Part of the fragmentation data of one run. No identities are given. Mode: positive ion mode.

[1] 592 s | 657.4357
mz,intensity
323.1855,999
267.1240,965
163.1124,599
259.1700,532
184.0737,467
545.3107,404
489.2465,399
527.3022,344
433.1890,320
219.1746,309
149.0606,222
415.1761,208
324.1886,202
471.2356,131

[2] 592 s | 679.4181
mz,intensity
679.4213,999
677.4062,72
184.0739,59
219.1728,29
312.1538,20
86.0991,17
199.0655,16
259.1726,15
469.1104,14
677.3473,14
163.1194,14
412.3112,14
282.0377,13
676.4146,13

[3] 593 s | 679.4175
mz,intensity
679.4195,999
677.3931,46
184.0732,40
163.1104,12
554.2555,11
546.3403,10
612.3708,9
160.9910,9
123.0796,8
676.1838,8
124.0136,7
352.2662,7
401.2342,7
205.0244,7

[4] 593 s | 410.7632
mz,intensity
343.1960,999
361.2020,652
410.7687,328
86.0957,286
163.0151,264
331.2217,233
344.1981,219
331.3010,214
183.1189,169
339.2384,133
239.2377,130
377.7501,125
358.3592,119
149.0233,111

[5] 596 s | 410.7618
mz,intensity
343.1974,999
410.7669,950
361.2091,614
125.0005,455
344.1980,423
362.2090,246
363.2050,206
184.0711,177
263.0970,174
165.0137,151
190.9985,148
84.0912,136
253.1075,136
147.0754,130

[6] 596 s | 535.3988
mz,intensity
535.3977,999
339.2469,525
184.0751,227
533.3859,214
435.3793,151
501.3858,141
199.9456,136
231.2162,129
478.3201,121
181.1217,106
249.2665,106
410.7218,106
532.0913,106
183.1324,103

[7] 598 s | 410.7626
mz,intensity
343.1975,999
125.0033,492
361.2086,329
410.7647,326
163.0192,305
86.0946,245
344.1973,237
362.2099,192
337.2106,174
359.1893,158
184.9925,150
184.0720,142
343.1626,131
341.1724,118

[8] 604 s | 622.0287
mz,intensity
622.0310,999
246.9205,101
540.0078,72
254.9238,62
558.0165,62
329.9612,59
475.9984,58
225.9290,56
227.9242,56
477.9908,56
289.9401,54
620.4562,50
248.9165,46
391.9666,46

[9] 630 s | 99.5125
mz,intensity
97.0097,999
88.0047,763
78.9969,434
86.0128,386

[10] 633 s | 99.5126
mz,intensity
88.0042,999
78.9997,405
89.0023,334
97.0103,299
97.9989,106
82.0670,43

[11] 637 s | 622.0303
mz,intensity
622.0302,999
540.0078,138
619.4841,129
618.4686,104
393.9622,63
227.9248,58
455.9905,56
477.9851,56
186.9596,51
289.9436,50
125.9909,49
331.9538,49
351.9590,47
228.9100,44

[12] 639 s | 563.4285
mz,intensity
563.4318,999
561.4227,187
283.1895,174
104.1078,92
184.0726,66
529.4221,62
560.4698,61
399.7667,53
478.3348,53
283.2584,48
560.4053,46
561.8348,45
339.2563,44
547.4284,42

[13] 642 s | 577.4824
mz,intensity
577.4819,999
575.4648,223
184.0746,193
147.1159,170
560.4796,149
83.0855,142
478.3262,142
561.4753,128
123.1190,121
113.0979,120
557.4494,112
86.0990,110
157.1037,105
559.4737,102

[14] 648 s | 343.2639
mz,intensity
343.2641,999
293.2278,181
311.2388,173
131.0853,128
157.1026,125
175.1490,121
121.1023,120
147.1179,120
147.0812,119
145.1012,110
184.0718,95
91.0549,93
161.1309,92
215.1798,92

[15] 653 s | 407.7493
mz,intensity
337.1690,999
184.0759,819
86.0972,508
339.1623,435
338.1707,382
340.1669,222
124.9975,216
163.0162,173
199.0266,170
262.2544,166
407.7492,159
239.0570,155
225.0423,150
174.9934,145

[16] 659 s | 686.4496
mz,intensity
686.4502,999
184.0736,161
683.9724,70
133.0878,55
684.4814,48
89.0579,33
676.4665,19
188.1030,18
283.1686,16
144.0772,16
185.0837,15
232.1255,15
375.1704,15
571.2370,15

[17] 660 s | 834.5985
mz,intensity
184.0733,999
236.2371,229
834.6041,145
492.4776,114
124.9995,94
185.0765,92
86.0965,84
832.5850,83
146.9819,61
264.2717,60
830.5732,54
816.5850,31
254.2529,25
104.1081,25

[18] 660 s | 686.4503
mz,intensity
686.4504,999
184.0739,688
683.9775,116
144.0755,50
683.5014,47
127.1470,46
313.2260,42
675.4526,41
99.1160,39
579.3356,39
89.0585,38
161.1132,38
460.1853,38
491.4345,38

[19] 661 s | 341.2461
mz,intensity
341.2452,999
184.0754,148
137.0563,128
286.0723,102
337.1440,102
321.2438,94
264.2684,92
169.0860,90
245.0397,90
142.9830,85
233.9199,85
309.1823,85
237.0721,80
211.0739,73

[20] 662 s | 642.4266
mz,intensity
642.4252,999
639.9459,76
640.4454,39
177.1142,36
133.0909,35
89.0598,32
221.1353,29
232.1299,29
631.9440,27
402.2984,23
505.2918,21
632.4478,20
631.4288,17
243.1578,16

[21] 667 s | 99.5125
mz,intensity
88.0039,999
97.0103,892
98.0074,239
83.9945,116
84.9437,25

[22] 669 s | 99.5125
mz,intensity
97.0100,999
88.0043,599
89.0035,257

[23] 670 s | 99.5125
mz,intensity
88.0042,999
97.0099,548
83.9974,267
82.0366,100

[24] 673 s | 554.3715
mz,intensity
554.3726,999
133.0882,94
89.0593,67
551.6477,54
184.0741,51
133.9747,48
393.3253,48
543.2604,47
188.1048,44
543.3768,44
277.0683,44
538.0074,44
254.1355,42
265.1616,42

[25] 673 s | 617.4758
mz,intensity
617.4755,999
615.4502,80
339.2497,61
339.2234,41
340.2518,36
86.0955,32
477.9619,32
337.2285,31
184.0742,27
329.9577,25
391.9811,24
189.1266,24
478.3079,24
339.2826,22

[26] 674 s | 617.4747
mz,intensity
617.4749,999
339.2488,70
615.4631,59
340.2563,38
540.0019,37
393.9787,22
506.3582,19
86.0963,18
227.9250,17
337.2375,17
358.0576,16
356.0736,16
335.2210,15
395.1673,15

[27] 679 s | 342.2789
mz,intensity
184.0732,999
262.2536,426
342.2784,144
124.9978,76
263.2600,69
185.0767,48
256.2584,41
184.0423,40
86.0965,37
133.1022,31
307.2495,30
124.1144,28
84.0873,26
82.0645,24

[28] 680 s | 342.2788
mz,intensity
184.0745,999
262.2555,500
263.2578,158
125.0003,120
93.0695,55
342.2793,54
86.0969,43
340.0444,43
256.2668,40
185.0829,37
79.0527,32
82.0662,29
236.2511,28
95.0854,25

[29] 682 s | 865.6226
mz,intensity
865.6236,999
184.0740,143
861.6880,20
185.0780,17
86.0946,15
603.5373,14
104.1087,13
541.4780,13
124.9986,13
862.5708,13
818.5158,12
863.4999,12
186.9905,12
265.1668,12

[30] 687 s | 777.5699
mz,intensity
184.0737,999
777.5684,249
146.9817,217
597.4850,130
125.0002,92
575.5020,70
86.0956,49
598.4887,38
721.4736,36
385.2742,35
185.0762,26
576.5154,26
392.2927,21
774.6037,19

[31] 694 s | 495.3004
mz,intensity
495.3009,999
493.3233,49
178.0893,35
190.1217,33
337.1564,32
280.8718,31
186.0140,28
174.1373,28
207.2132,28
116.9777,26
223.0805,25
133.1001,24
199.1730,22
184.0747,20

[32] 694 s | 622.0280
mz,intensity
622.0331,999
619.4940,877
620.4949,553
339.2507,501
287.9471,57
618.4744,54
277.1894,52
340.2578,50
281.1469,46
331.9596,44
349.9678,43
246.9197,41
337.2414,41
520.0042,39

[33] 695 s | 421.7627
mz,intensity
337.1681,999
124.9998,649
339.1583,491
163.0178,466
184.0745,452
86.0949,348
191.0023,348
198.9986,263
258.0063,251
167.0348,215
338.1732,215
174.9904,201
170.9997,181
185.0494,177

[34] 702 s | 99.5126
mz,intensity
97.0095,999
88.0046,628
98.0071,387
78.9993,266
79.9966,157
84.9438,137
82.0666,129

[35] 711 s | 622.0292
mz,intensity
622.0264,999
619.4882,964
620.4947,364
339.2498,154
393.9717,127
340.2559,109
540.0115,98
455.9935,92
618.4908,76
193.0875,63
347.9645,62
212.9179,60
373.9688,60
351.9629,57

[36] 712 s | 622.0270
mz,intensity
622.0311,999
619.4943,622
620.4953,211
339.2508,172
540.0016,136
618.4711,92
558.0193,64
229.9187,61
618.5972,60
246.9190,50
269.9433,48
289.9474,42
153.1250,41
245.9372,38

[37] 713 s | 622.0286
mz,intensity
622.0302,999
619.4949,598
620.4961,273
339.2523,205
540.0081,141
477.9995,87
254.9293,79
340.2557,79
393.9748,65
351.9580,62
146.9762,45
227.9241,43
181.1593,40
277.2137,39

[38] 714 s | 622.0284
mz,intensity
622.0287,999
619.4954,949
339.2484,325
620.4932,308
340.2534,83
206.9702,64
393.9652,62
245.9414,61
619.3786,56
227.9240,55
373.9637,54
101.0968,52
477.9977,52
539.9920,52

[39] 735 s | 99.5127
mz,intensity
88.0048,999
97.0115,491
98.0068,252

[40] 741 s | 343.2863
mz,intensity
184.0740,999
264.2715,527
265.2728,111
125.0001,87
256.2624,82
86.0997,81
257.2678,47
189.1634,38
208.2113,38
113.0619,35
85.0963,34
282.2552,34
165.0223,31
252.9097,31

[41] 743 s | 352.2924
mz,intensity
184.0734,999
264.2700,581
265.2727,137
125.0007,115
343.2886,99
185.0759,73
86.0961,59
236.2370,41
256.2650,38
343.7894,32
95.0860,18
239.2400,18
186.0783,16
184.0388,15

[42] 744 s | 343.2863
mz,intensity
184.0734,999
264.2681,570
124.9995,146
343.2901,102
256.2671,87
265.2733,77
185.0763,56
86.0996,53
236.2392,46
85.1031,30
247.2400,26
121.1015,26
264.2353,26
113.0982,21

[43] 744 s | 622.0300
mz,intensity
622.0295,999
540.0038,111
227.9270,110
619.4838,78
225.9336,64
620.4931,63
619.3878,60
558.0048,56
475.9946,54
620.4577,52
618.4680,50
269.9380,45
331.9532,45
254.9268,43

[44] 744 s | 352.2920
mz,intensity
184.0744,999
264.2694,545
343.2867,137
265.2733,133
185.0774,54
125.0001,49
256.2642,44
343.7870,41
236.2351,36
239.2365,22
85.1029,18
86.0977,15
240.2424,15
344.2841,11

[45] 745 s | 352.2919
mz,intensity
184.0739,999
264.2702,589
343.2861,162
265.2716,116
124.9992,93
185.0767,67
256.2646,49
343.7870,43
236.2376,29
86.0966,28
85.1011,21
81.0702,17
82.0663,17
239.2353,14

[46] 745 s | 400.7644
mz,intensity
184.0742,999
389.2581,465
390.7535,197
389.7588,192
390.2535,184
371.2449,168
380.2560,168
380.7556,133
294.1553,103
389.2212,94
124.9988,70
272.9864,70
371.7467,68
258.0038,64

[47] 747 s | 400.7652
mz,intensity
184.0750,999
389.2569,975
380.2547,376
371.2418,322
389.7601,272
390.7550,230
381.2514,221
390.2604,163
337.1698,160
371.7444,159
380.7521,137
264.2704,124
293.1533,114
381.7451,111

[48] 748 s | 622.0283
mz,intensity
622.0281,999
540.0109,135
243.9401,44
477.9919,39
558.0133,39
104.1085,36
620.4547,32
248.9177,30
207.1055,27
336.9607,26
393.9893,26
479.3168,26
393.9658,25
500.2895,25

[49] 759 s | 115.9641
mz,intensity
115.9643,999
116.0715,696
116.1064,103
115.0556,92

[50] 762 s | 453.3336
mz,intensity
453.3313,999
187.0373,904
188.0429,182
451.2086,154
123.1203,107
203.0363,83
258.0238,81
435.8059,81
97.0264,79
124.9975,77
219.0603,77
450.7648,77
450.2788,75
189.0394,73

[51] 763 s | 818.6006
mz,intensity
184.0735,999
816.5858,206
185.0761,168
814.6278,150
815.6312,80
125.0002,72
146.9828,67
818.5999,65
186.0772,52
86.0948,41
757.5207,32
633.5158,23
814.7004,20
816.7139,18

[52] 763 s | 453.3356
mz,intensity
453.3358,999
187.0385,538
419.2002,80
395.1726,77
206.0476,72
451.3212,68
184.0764,67
408.6612,60
407.2179,58
125.0945,56
184.1326,56
235.9803,54
451.2945,54
208.9276,52

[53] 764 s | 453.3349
mz,intensity
453.3352,999
187.0373,899
184.0725,92
450.2868,77
95.0862,70
188.0443,55
396.4409,47
424.0092,41
441.2108,40
431.2053,39
434.2654,39
127.0380,39
153.9917,39
215.0381,37

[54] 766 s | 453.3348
mz,intensity
453.3344,999
187.0370,769
450.2990,54
451.2931,48
184.0740,33
418.3608,30
109.0708,30
451.2267,30
264.1271,28
205.0452,26
327.0620,24
170.9944,21
349.2079,20
189.0478,20

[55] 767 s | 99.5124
mz,intensity
97.0097,999
88.0041,582
78.9994,291
93.0039,233
98.0065,210
97.9908,103
76.9325,71

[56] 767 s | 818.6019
mz,intensity
184.0734,999
816.5852,203
814.6269,170
185.0779,145
124.9992,110
818.5998,96
815.6315,89
146.9819,56
186.0809,55
86.0968,44
757.5073,29
815.5421,26
758.5195,22
635.5396,16

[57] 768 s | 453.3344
mz,intensity
453.3363,999
187.0369,716
188.0383,69
205.0471,28
189.0474,17
191.0039,17
186.9991,13
451.2966,13
91.0201,11
413.2780,11
135.1181,11
208.0867,10
322.7557,10
198.0649,10

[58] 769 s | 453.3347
mz,intensity
453.3345,999
187.0370,778
188.0416,84
205.0490,40
451.2313,16
451.2801,15
189.0436,13
450.2872,13
199.0871,11
113.1336,11
391.1980,10
81.9390,10
426.2934,10
187.1514,10

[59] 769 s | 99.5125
mz,intensity
97.0106,999
88.0047,769
98.0003,284
89.0056,210
79.9959,166
97.9533,129
83.9911,119

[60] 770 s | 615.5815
mz,intensity
615.5796,999
613.5137,42
294.1807,35
185.0081,31
119.0830,29
264.2701,27
613.3179,26
341.1901,25
184.0696,22
193.0847,21
613.5999,21
293.0977,20
447.2784,20
153.0045,20

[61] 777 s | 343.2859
mz,intensity
184.0737,999
264.2750,402
265.2767,207
341.2665,182
176.9845,125
266.2751,118
343.2858,114
244.1003,111
215.8993,89
225.0382,84
203.8557,79
236.2344,70
265.8884,68
325.2505,68

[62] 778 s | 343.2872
mz,intensity
184.0747,999
264.2699,491
341.2598,165
265.2744,154
185.0797,114
85.0282,94
217.8797,90
221.8674,90
245.0836,88
341.1706,88
124.9975,86
216.1293,84
239.2434,84
326.3168,84

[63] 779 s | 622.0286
mz,intensity
622.0298,999
540.0095,110
619.5354,57
618.5247,53
331.9513,51
413.9743,51
289.9423,45
125.9911,44
247.9319,42
393.9676,40
274.9322,39
352.9387,39
227.9236,39
618.5684,39

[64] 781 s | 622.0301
mz,intensity
622.0293,999
540.0035,63
618.5191,53
268.9293,44
227.9258,43
558.0143,42
619.4078,42
413.9810,38
228.9120,37
475.9916,37
309.2952,36
210.9135,35
265.2590,33
415.9710,33

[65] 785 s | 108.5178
mz,intensity
84.9944,999
107.0156,845

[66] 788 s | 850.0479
mz,intensity
808.0001,999
184.0738,356
850.0526,186
809.0050,182
834.6058,67
835.6102,43
675.9811,40
124.9996,37
431.9497,33
185.0771,32
175.9912,27
810.0185,26
339.9387,26
227.9293,24

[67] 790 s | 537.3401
mz,intensity
537.3400,999
489.8049,46
507.8179,45
385.1296,44
535.3127,43
127.0381,41
111.1514,37
181.0871,36
282.2761,33
167.1763,32
151.1014,32
143.0731,28
331.1379,27
331.1731,27

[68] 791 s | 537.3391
mz,intensity
537.3383,999
282.2804,125
303.1395,72
535.2733,48
499.4538,45
407.1548,43
465.2471,43
199.0888,42
299.3097,41
386.0241,41
323.1487,40
133.9710,36
281.2866,36
354.8092,35

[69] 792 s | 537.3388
mz,intensity
537.3431,999
489.8051,120
535.3226,64
471.7846,59
152.0977,52
251.0487,51
156.0755,51
303.1112,51
304.1456,50
465.2599,50
282.2759,49
336.8031,48
503.4644,41
151.1154,39

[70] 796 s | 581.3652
mz,intensity
581.3705,999
184.0727,139
325.3024,89
354.3405,78
166.0996,77
309.2729,65
564.5627,62
101.0601,60
224.9636,60
259.2430,59
543.4852,59
509.2385,54
233.2220,52
401.3738,52

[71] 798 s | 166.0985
mz,intensity
166.0996,999
124.0884,522
84.0459,75
135.0772,58
106.0387,54
115.9624,39
125.0798,30

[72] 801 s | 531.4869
mz,intensity
531.4921,999
515.3638,107
170.0061,99
328.9436,82
386.1857,80
134.0882,74
358.1982,74
487.9933,74
200.0411,72
182.9862,70
272.8043,70
359.2268,70
321.1331,68
335.9359,68

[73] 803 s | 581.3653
mz,intensity
581.3665,999
308.1650,71
299.1366,66
80.9467,63
579.3685,59
197.0579,57
247.2417,57
255.9785,55
544.4743,54
142.0874,52
153.9888,52
453.2680,51
511.2828,51
578.4991,51

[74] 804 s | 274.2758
mz,intensity
274.2720,999
256.2628,105
88.0777,89
192.9044,63
217.0726,61
189.1094,60
125.0799,57
87.9767,55
233.1186,55
215.0953,53
174.0848,52
133.9308,49
221.1108,49
230.1832,47

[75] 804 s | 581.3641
mz,intensity
581.3665,999
452.3591,150
453.3498,65
579.2832,61
293.0221,57
169.0508,56
523.4575,55
188.0471,54
280.2672,53
578.5923,53
152.1506,52
282.2883,52
579.4908,46
199.1761,45

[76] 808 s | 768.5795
mz,intensity
184.0736,999
768.5901,158
124.9995,70
185.0776,46
625.5192,38
766.5768,19
166.0641,11

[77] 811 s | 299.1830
mz,intensity
299.1807,999
237.0594,102
253.1804,97
205.0982,95
256.0906,95
97.0701,88
198.0734,83
275.9207,80
186.1014,78
253.1178,78
151.1491,73
181.9524,73
147.0126,68
281.0929,63

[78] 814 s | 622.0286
mz,intensity
622.0338,999
264.2670,166
540.0116,136
604.6099,86
331.9516,78
605.6124,45
456.0013,43
243.9425,42
265.2769,42
245.9404,41
236.2381,35
289.9432,34
246.9197,33
282.2762,33

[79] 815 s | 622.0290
mz,intensity
622.0286,999
604.6022,169
264.2739,159
605.5984,120
236.2399,116
227.9251,112
540.0179,104
351.9597,92
333.9493,87
393.9701,82
250.2563,75
254.9270,74
620.4352,62
247.9351,59

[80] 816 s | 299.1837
mz,intensity
299.1844,999
128.0874,60
269.1131,58
144.0728,51
161.9751,51
267.0029,51
281.1556,51
193.0386,45
208.1047,44
233.8896,38
253.1309,37
251.9100,36
215.9324,35
271.2898,35

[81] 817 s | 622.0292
mz,intensity
622.0289,999
264.2711,190
604.5982,126
540.0094,114
236.2358,76
265.2708,62
605.6068,57
225.9319,52
254.9247,50
391.9776,42
267.9440,39
477.9825,38
558.0334,38
375.2111,36

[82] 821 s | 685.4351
mz,intensity
685.4376,999
123.0814,86
184.0736,83
683.3668,68
682.4236,55
316.1042,54
569.3870,52
683.5120,49
149.0659,47
137.0121,46
463.3316,41
80.9499,40
342.7772,39
123.1163,37

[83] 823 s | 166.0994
mz,intensity
166.0972,999
124.0870,363
125.0826,274
148.0880,200
139.0859,104
149.0841,73
123.0595,48
109.0776,45
137.0960,36
85.0744,34
127.1370,34
139.1094,33
146.9572,32

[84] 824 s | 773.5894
mz,intensity
184.0735,999
773.5888,130
769.5927,69
770.5942,55
124.9991,50
185.0763,45
693.9925,28
146.9827,23
86.0976,23
164.0091,19
385.2658,15
729.4977,14
83.0854,11
635.5513,10

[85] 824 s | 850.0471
mz,intensity
808.0052,999
184.0732,356
846.6406,167
850.0402,146
185.0808,130
809.0051,129
675.9799,98
596.4922,97
166.0634,91
595.4769,85
847.6762,82
846.5516,78
778.5567,70
693.9962,69

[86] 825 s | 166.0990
mz,intensity
166.0983,999
124.0864,504
149.0777,97
125.0767,89
148.0878,85
147.0892,63
147.0661,51
83.0575,48
150.0645,46
132.9676,32

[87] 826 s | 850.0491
mz,intensity
808.0076,999
184.0755,508
809.0110,263
146.9832,249
846.6337,214
848.5354,168
850.0365,140
779.5545,133
810.0057,122
359.9513,111
563.9673,107
317.9388,94
790.5455,93
694.0018,91

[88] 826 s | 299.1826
mz,intensity
299.1844,999
81.0710,86
212.1244,74
156.0530,64
216.8642,64
240.1206,62
80.9445,60
297.1430,60
279.2347,57
241.1058,55
268.0903,53
252.8687,51
90.9848,49
200.0838,47

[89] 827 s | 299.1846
mz,intensity
299.1840,999
90.9767,78
222.9207,73
124.0867,64
297.1317,58
87.0446,54
206.0413,48
256.1255,46
154.0232,45
253.1738,45
282.1167,43
152.0156,42
257.9682,40
139.9658,39

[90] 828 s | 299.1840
mz,intensity
299.1848,999
253.2493,89
283.1719,87
242.2543,86
279.2325,82
181.0579,72
245.9937,72
202.8674,69
211.1022,65
177.0893,64
280.2692,59
216.1151,52
165.0883,49
255.1360,47

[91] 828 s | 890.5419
mz,intensity
890.5490,999
832.5769,688
649.5146,664
146.9818,521
773.5016,379
627.5293,322
650.5272,322
184.0677,241
355.0691,215
833.5779,189
305.9880,179
628.5361,179
283.0237,164
284.0138,161

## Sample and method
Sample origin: Homo sapiens
Mass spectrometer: maXis 4G
Preparation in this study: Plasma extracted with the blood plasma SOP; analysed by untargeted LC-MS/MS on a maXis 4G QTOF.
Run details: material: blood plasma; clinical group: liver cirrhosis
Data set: Nobel twin study blood plasma
